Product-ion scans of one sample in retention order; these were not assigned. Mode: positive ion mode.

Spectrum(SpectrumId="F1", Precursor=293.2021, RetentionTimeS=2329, ms2={65.0383: 16, 91.0558: 100, 149.0250: 15, 201.0450: 44})

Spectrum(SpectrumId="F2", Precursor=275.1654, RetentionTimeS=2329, ms2={57.0722: 9, 70.0696: 3, 71.0839: 14, 88.0763: 11, 88.0818: 4, 202.0559: 100, 257.2611: 58, 257.2758: 13})

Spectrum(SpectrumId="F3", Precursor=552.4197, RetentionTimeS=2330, ms2={221.0866: 26, 299.3387: 45, 534.5099: 100})

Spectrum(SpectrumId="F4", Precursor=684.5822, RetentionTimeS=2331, ms2={207.0274: 18, 221.0823: 29, 267.0060: 13, 281.0517: 29, 341.0206: 83, 355.0691: 56, 356.0425: 15, 400.9875: 22, 411.3085: 13, 429.0909: 100})

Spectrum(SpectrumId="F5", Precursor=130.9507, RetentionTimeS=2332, ms2={50.0196: 17, 51.0266: 40, 75.0226: 7, 77.0404: 100, 78.0458: 10, 84.0818: 2, 102.0455: 8, 103.0516: 19})

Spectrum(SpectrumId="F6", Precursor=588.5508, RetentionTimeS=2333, ms2={399.2485: 3, 588.5563: 100})

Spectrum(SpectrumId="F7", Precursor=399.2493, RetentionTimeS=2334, ms2={55.0572: 39, 93.0735: 51, 147.1203: 21, 149.0285: 100, 175.0096: 70, 184.8804: 48, 297.1330: 91, 353.3099: 66})

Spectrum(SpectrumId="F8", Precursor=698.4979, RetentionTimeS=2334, ms2={119.0835: 41, 221.0823: 39, 283.2669: 11, 397.3413: 13, 425.3344: 54, 653.4421: 67, 653.5991: 100, 698.4916: 34})

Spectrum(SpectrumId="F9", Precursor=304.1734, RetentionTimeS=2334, ms2={58.0673: 15, 65.0435: 6, 86.0995: 3, 91.0547: 100, 113.0554: 5, 113.0680: 2, 155.1053: 1, 188.0380: 4, 212.2344: 76})

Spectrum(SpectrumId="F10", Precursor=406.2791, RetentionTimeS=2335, ms2={282.2561: 2, 360.2862: 10, 360.3278: 100})

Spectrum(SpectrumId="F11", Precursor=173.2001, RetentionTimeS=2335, ms2={69.0478: 24, 70.0561: 14, 71.0611: 31, 71.0678: 16, 72.9878: 11, 76.0229: 62, 87.0166: 15, 88.0211: 12, 103.0323: 100, 158.0630: 21})

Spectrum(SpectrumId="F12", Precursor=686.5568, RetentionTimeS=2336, ms2={267.0017: 33, 283.0385: 70, 341.0211: 54, 342.0357: 34, 343.0020: 31, 357.0705: 89, 429.0799: 93, 430.0828: 35, 430.0934: 100, 431.0873: 53})

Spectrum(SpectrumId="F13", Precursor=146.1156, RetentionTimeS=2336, ms2={55.0604: 5, 57.9365: 24, 59.9320: 100, 60.9410: 58, 87.9406: 43, 91.0506: 6, 100.9587: 22})

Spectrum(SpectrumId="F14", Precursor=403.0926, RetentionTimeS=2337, ms2={111.0110: 54, 129.0225: 100, 139.0043: 79, 183.0313: 46, 185.0725: 66, 185.0862: 79, 313.1023: 91, 341.0966: 47, 385.0707: 50, 385.0901: 50})

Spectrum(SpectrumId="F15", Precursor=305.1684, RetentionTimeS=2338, ms2={58.0680: 16, 65.0387: 33, 91.0559: 79, 92.0566: 13, 92.0661: 40, 212.2399: 100, 213.2372: 60, 246.2223: 86})

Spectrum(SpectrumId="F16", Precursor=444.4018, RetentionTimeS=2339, ms2={57.0713: 4, 67.0567: 6, 71.0881: 5, 81.0752: 3, 93.0723: 5, 97.0987: 5, 121.1024: 26, 139.1084: 15, 175.0139: 21, 185.1147: 100})

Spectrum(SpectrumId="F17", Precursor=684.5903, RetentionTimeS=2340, ms2={147.0646: 20, 207.0313: 30, 221.0878: 42, 267.0047: 29, 281.0560: 19, 324.9927: 21, 341.0141: 100, 355.0707: 46, 429.0823: 43, 429.0984: 70})

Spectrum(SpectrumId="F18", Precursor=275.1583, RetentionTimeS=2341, ms2={57.0767: 17, 70.0661: 9, 71.0684: 6, 88.0763: 12, 95.0033: 5, 129.0647: 18, 153.0741: 9, 201.0485: 44, 202.0464: 100, 257.2646: 37})

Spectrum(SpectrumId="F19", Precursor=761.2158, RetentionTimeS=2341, ms2={209.0336: 5, 281.0508: 30, 282.0575: 6, 283.0432: 30, 327.9662: 13, 343.0233: 26, 356.0602: 7, 357.0623: 7, 429.0925: 15, 761.2096: 100})

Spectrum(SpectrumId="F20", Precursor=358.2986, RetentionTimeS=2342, ms2={152.0545: 40, 152.0623: 17, 174.0149: 100, 340.3600: 80, 341.0848: 52, 341.1008: 40})

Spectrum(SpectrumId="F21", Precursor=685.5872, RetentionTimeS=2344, ms2={207.0280: 31, 221.0822: 32, 281.0567: 46, 341.0144: 39, 342.0206: 32, 355.0688: 38, 356.0718: 100, 429.0831: 99, 430.0802: 84, 430.1028: 77})

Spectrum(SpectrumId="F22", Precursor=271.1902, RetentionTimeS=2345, ms2={55.0547: 21, 80.9476: 100, 82.9427: 51, 148.0850: 85, 184.0344: 19, 193.0956: 58, 230.1421: 42})

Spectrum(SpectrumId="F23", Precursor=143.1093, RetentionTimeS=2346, ms2={55.0558: 11, 57.9368: 100, 58.9502: 6, 59.9332: 35, 74.9380: 27, 83.9395: 21, 95.0672: 15, 98.9627: 46, 100.1151: 30, 100.9589: 62})

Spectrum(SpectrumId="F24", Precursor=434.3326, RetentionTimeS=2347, ms2={149.0227: 100, 150.0151: 6, 150.0284: 44, 198.8683: 10, 282.2670: 8})

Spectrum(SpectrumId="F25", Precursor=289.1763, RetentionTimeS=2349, ms2={80.9512: 100})

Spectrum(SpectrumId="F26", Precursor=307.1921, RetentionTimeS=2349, ms2={57.0707: 14, 71.0839: 30, 80.9496: 100, 82.9913: 57, 149.0238: 55})

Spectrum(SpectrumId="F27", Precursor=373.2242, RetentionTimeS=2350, ms2={73.0461: 22, 250.9854: 31, 252.9693: 26, 266.9992: 48, 268.9890: 12, 269.0082: 12, 283.0477: 20, 357.0579: 18, 357.0750: 16, 373.2200: 100})

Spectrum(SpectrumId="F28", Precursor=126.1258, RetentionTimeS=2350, ms2={51.0250: 21, 53.0424: 68, 57.9383: 71, 59.9342: 60, 68.0164: 32, 70.0685: 12, 78.0329: 8, 80.0551: 43, 96.0467: 9, 108.0476: 100})

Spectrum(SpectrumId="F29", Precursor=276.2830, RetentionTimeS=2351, ms2={59.0348: 59, 171.1174: 100, 202.0441: 91, 203.0433: 18})

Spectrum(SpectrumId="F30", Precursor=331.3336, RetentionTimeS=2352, ms2={98.9849: 66, 166.1039: 10, 331.3381: 100})

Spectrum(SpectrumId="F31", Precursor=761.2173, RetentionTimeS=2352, ms2={254.8287: 37, 281.0472: 50, 281.0555: 10, 282.0619: 29, 430.1040: 48, 431.0836: 36, 432.0760: 49, 761.2187: 100})

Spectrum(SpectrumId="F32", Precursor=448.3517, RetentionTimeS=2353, ms2={71.0881: 2, 149.0242: 100, 150.0202: 24, 150.0302: 17, 167.0329: 14})

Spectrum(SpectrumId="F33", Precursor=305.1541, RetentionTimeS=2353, ms2={58.0672: 16, 91.0546: 100, 92.0567: 20, 212.2347: 10, 213.2510: 41, 305.1541: 98})

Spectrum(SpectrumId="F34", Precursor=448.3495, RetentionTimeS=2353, ms2={57.0745: 3, 121.0293: 8, 149.0231: 100, 150.0257: 24, 150.0361: 6, 167.0327: 10, 207.0304: 2, 224.0680: 4})

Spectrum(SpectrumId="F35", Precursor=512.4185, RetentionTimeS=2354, ms2={133.0880: 3, 256.2602: 100, 283.2656: 67, 327.1967: 22})

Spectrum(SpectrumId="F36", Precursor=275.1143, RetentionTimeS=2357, ms2={57.0741: 22, 88.0807: 19, 106.0870: 17, 107.0928: 31, 171.0296: 28, 174.0533: 21, 201.0460: 88, 202.0480: 100, 256.2834: 17, 257.2657: 67})

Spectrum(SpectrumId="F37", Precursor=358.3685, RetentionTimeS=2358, ms2={87.0502: 1, 88.0749: 5, 174.9946: 1, 201.0412: 1, 231.9715: 3, 340.3502: 7, 341.0678: 5, 341.0917: 18, 358.3692: 100})

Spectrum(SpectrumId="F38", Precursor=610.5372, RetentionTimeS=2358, ms2={73.0496: 6, 147.0662: 7, 221.0837: 18, 266.9979: 31, 281.0524: 24, 326.9656: 9, 355.0698: 100, 400.9793: 7, 400.9969: 6, 565.5695: 7})

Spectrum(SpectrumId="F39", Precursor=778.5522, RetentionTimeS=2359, ms2={80.9506: 1, 174.9994: 4, 196.8726: 4, 254.8172: 6, 256.8160: 3, 372.7547: 3, 495.2927: 5, 496.2981: 9, 558.5518: 5, 778.5427: 100})

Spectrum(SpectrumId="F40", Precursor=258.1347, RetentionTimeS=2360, ms2={57.0737: 17, 74.9412: 26, 81.0719: 21, 98.9759: 15, 129.0601: 26, 142.1300: 81, 158.0983: 38, 226.0709: 23, 230.2479: 81, 240.1314: 100})

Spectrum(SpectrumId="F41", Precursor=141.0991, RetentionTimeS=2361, ms2={57.9367: 100, 59.9333: 22, 68.0524: 55, 69.0497: 20, 70.0720: 5, 72.0833: 10, 83.0252: 17, 95.0596: 18, 98.9615: 28})

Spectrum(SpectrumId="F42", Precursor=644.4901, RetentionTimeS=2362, ms2={89.0604: 5, 264.2359: 33, 459.2794: 22, 627.4459: 100, 644.4828: 54})

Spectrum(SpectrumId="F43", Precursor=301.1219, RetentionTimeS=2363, ms2={175.0057: 57, 184.9807: 100, 255.1530: 59})

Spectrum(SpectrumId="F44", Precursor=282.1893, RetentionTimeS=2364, ms2={59.0548: 53, 73.0336: 15, 80.9503: 100})

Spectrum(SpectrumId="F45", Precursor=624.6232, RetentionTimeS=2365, ms2={143.0924: 3, 302.8014: 4, 311.2838: 10, 311.2964: 16, 340.3499: 23, 456.1777: 2, 456.2018: 2, 512.2579: 2, 606.6194: 9, 624.6277: 100})

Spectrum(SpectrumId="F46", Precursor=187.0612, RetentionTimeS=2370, ms2={59.9326: 100, 60.9395: 25, 75.9272: 15, 86.9412: 11, 100.9575: 88, 116.9497: 16, 128.9651: 12, 169.0772: 4})

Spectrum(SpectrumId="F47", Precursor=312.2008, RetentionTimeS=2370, ms2={73.0270: 41, 80.9479: 100, 239.1444: 37})

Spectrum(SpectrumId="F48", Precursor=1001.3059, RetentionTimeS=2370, ms2={268.0097: 24, 268.9925: 24, 341.0204: 13, 357.0818: 14, 358.0626: 21, 372.0932: 14, 373.0998: 21, 700.7082: 38, 1001.3076: 100})

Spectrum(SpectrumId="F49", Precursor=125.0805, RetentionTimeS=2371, ms2={57.9372: 100, 80.0489: 5, 81.0473: 4, 83.0628: 4, 83.9395: 17, 84.0436: 4, 96.0687: 3, 97.9606: 3, 98.9615: 15, 107.0616: 3})

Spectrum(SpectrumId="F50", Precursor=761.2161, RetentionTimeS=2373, ms2={281.0535: 15, 282.0419: 17, 283.0519: 18, 284.0598: 9, 327.9656: 13, 341.0110: 11, 343.0155: 15, 356.0887: 12, 505.1211: 10, 761.2208: 100})

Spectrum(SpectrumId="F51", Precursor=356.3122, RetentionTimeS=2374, ms2={57.0761: 23, 73.0312: 80, 91.0526: 30, 166.0656: 100, 251.9565: 25})

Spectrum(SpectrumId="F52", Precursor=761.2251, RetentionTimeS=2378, ms2={281.0504: 12, 326.9655: 13, 431.0887: 5, 761.2346: 100})

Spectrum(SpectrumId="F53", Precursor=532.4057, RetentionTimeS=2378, ms2={57.0772: 3, 71.0881: 2, 77.0059: 2, 105.0032: 28, 111.1188: 2, 277.2130: 8, 532.3978: 100})

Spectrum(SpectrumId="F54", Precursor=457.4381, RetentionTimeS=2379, ms2={80.9525: 56, 196.8672: 88, 256.8082: 67, 256.8184: 100, 257.2596: 33, 284.2704: 35})

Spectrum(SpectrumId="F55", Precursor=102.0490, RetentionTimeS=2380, ms2={58.0672: 100, 59.0623: 2, 72.0817: 8, 74.0968: 19})

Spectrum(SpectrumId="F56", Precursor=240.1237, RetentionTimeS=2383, ms2={107.0588: 43, 132.0592: 16, 133.0595: 11, 133.0671: 25, 134.0699: 10, 143.0560: 11, 194.0782: 17, 213.0749: 27, 223.1089: 14, 240.1224: 100})

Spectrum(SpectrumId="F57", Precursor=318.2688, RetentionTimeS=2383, ms2={80.9557: 8, 82.9525: 16, 91.0505: 4, 256.2567: 14, 274.2687: 22, 282.2537: 100})

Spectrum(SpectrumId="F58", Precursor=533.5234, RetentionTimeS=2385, ms2={174.0065: 100})

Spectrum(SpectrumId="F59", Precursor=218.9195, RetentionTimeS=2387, ms2={71.0743: 26, 84.0786: 32, 84.0855: 22, 85.0869: 14, 108.0731: 16, 188.1171: 11, 200.1282: 100, 201.1232: 61, 201.1372: 11, 203.1407: 22})

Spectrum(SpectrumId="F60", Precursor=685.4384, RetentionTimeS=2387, ms2={207.0314: 31, 221.0777: 28, 222.0842: 44, 281.0542: 28, 341.0098: 43, 342.0242: 61, 356.0636: 28, 401.9763: 38, 430.0992: 75, 685.4313: 100})

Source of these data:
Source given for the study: vinegar
Acquired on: Agilent 5977B,  TripleTOF5600
Material: commercial vinegar
Title: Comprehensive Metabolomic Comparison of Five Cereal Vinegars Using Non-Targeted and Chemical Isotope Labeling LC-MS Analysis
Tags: GC-MS, LC-MS
